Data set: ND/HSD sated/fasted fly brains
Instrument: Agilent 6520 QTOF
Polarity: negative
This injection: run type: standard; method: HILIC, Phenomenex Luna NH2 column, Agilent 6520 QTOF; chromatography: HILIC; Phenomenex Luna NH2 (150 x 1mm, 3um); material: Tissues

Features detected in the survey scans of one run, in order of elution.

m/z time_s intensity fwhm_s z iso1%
500.843 1160 1.1e3 23 - -
430.840 1160 1.0e3 23 - -
519.851 1160 9.0e2 33 - -
354.856 1160 8.5e2 31 - -
177.041 1160 5.7e2 12 - -
238.978 1160 5.6e2 11 - -
255.236 1161 1.1e3 17 - -
522.880 1161 8.6e2 8 - -
197.958 1161 7.0e2 11 - -
372.868 1161 7.0e2 10 - -
517.849 1162 9.3e2 15 - -
235.183 1162 6.0e2 21 - -
364.890 1163 1.3e3 26 - -
1000.924 1163 1.2e3 42 - -
956.973 1163 1.2e3 37 - -
318.890 1164 1.1e3 27 - -
340.928 1164 6.9e2 7 - -
338.961 1164 6.0e2 8 - -
176.980 1164 6.0e2 8 - -
192.961 1164 5.8e2 6 - -
196.906 1165 1.1e3 20 - -
259.923 1165 1.0e3 20 - -
579.814 1165 9.3e2 26 - -
443.907 1165 8.7e2 8 - -
171.065 1165 6.9e2 9 - -
177.044 1165 5.9e2 6 - -
260.920 1166 9.9e2 23 - -
208.070 1167 6.7e2 34 - -
416.270 1167 6.1e2 27 - -
441.874 1167 5.8e2 19 - -
552.819 1168 1.1e3 15 - -
416.869 1168 7.7e2 23 - -
372.863 1168 6.5e2 13 - -
192.905 1169 1.3e3 14 - -
134.973 1169 8.4e2 58 - -
186.980 1169 6.9e2 25 - -
458.828 1169 6.9e2 21 - -
193.053 1169 6.1e2 14 - -
270.882 1170 1.2e3 25 - -
430.834 1170 1.1e3 10 - -
